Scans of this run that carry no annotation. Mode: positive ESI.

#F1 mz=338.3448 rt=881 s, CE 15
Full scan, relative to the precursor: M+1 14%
> 20 %: 102.9265	103.0485	106.1212	113.9576	124.8724	136.8753	164.0322	167.8570	174.8665	177.8634	180.8611	188.0886	194.8918	207.1211	210.0971	212.8651	222.0751	238.8931	253.0937	255.7802	287.1501	295.0777

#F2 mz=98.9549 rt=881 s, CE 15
> 20 %: 57.6871

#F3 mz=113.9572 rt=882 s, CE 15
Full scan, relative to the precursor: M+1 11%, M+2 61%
> 20 %: 54.1669

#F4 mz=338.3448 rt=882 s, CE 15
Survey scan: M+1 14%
> 20 %: 76.9479	150.9023	160.0917	178.0533	181.8911	196.8951	197.8962	200.9156	201.0480	206.8444	213.8740	213.9873	219.8296	223.8757	235.0527	272.9092
5–20 %: 159.8844	185.8984	210.8751	254.0856	274.1049	280.1703

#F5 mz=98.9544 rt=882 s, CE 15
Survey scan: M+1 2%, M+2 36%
> 20 %: 58.9186	59.9685	62.9027	66.0503	82.1177	86.9192	87.9634	95.0528

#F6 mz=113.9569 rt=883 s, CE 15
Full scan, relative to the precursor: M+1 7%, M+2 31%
> 20 %: 98.8861

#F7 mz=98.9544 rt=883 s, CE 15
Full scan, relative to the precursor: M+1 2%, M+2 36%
> 20 %: 72.0737	80.1319	92.6936

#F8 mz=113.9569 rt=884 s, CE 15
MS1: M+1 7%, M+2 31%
> 20 %: 62.9450

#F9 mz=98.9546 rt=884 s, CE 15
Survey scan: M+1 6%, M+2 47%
> 20 %: 51.4269	62.7427	64.4147	66.4451	67.1704	70.3025	71.8393	75.0876	79.8992	80.8198	82.4676	82.8634	89.8069
5–20 %: 52.5052	57.6048

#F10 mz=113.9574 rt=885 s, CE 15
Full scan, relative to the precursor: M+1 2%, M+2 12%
> 20 %: 75.9671
5–20 %: 55.3016

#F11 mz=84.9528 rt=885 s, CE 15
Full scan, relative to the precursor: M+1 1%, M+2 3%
> 20 %: 66.1108	82.8477

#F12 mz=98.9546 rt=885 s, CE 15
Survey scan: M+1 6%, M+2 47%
> 20 %: 81.9739

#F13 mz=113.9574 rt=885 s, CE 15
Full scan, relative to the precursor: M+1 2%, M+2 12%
> 20 %: 114.0968	114.1045

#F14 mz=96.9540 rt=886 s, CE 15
> 20 %: 65.9098	79.0102	88.9798	89.0195	95.1112
5–20 %: 71.9616	84.0447	94.9688

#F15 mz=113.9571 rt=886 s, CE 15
> 20 %: 61.1932

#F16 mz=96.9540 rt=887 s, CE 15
> 20 %: 57.6847

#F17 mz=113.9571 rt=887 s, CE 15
> 20 %: 70.4029	102.1490

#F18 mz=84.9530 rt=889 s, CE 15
> 20 %: 82.8417

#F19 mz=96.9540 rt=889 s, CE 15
> 20 %: 68.1603	70.3372	75.2607	81.7168	91.0822	91.6713
5–20 %: 56.2851	56.7204	60.6456	62.8007	63.0029	63.7249	65.6467	68.6461	69.3892	76.4096	80.7942	95.1388

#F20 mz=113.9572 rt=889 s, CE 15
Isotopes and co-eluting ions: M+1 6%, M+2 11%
> 20 %: 68.3228	82.0491	84.0968	95.1162

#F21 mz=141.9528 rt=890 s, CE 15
> 20 %: 100.9506	139.6716
5–20 %: 102.9495

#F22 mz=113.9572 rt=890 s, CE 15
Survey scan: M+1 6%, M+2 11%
> 20 %: 66.8422	113.9594

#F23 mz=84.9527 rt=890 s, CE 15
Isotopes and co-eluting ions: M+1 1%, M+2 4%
> 20 %: 75.3151

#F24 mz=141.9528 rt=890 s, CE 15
> 20 %: 100.9502	102.0057	104.3327	126.6638

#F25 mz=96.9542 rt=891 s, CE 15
> 20 %: 57.0141	78.8842	79.0710	88.0734	94.9130

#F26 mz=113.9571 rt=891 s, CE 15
> 20 %: 51.2226	52.6426	76.3520

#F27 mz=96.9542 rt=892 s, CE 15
> 20 %: 82.4127

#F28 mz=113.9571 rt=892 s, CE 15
> 20 %: 57.5838

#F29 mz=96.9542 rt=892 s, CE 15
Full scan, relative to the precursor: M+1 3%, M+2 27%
> 20 %: 60.9286	77.0991
5–20 %: 66.0014	88.0020	94.9406

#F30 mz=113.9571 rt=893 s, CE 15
> 20 %: 51.3947	59.2073	64.8861	69.4242	84.1390	101.9417

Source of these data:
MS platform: Waters SYNAPT G2-S
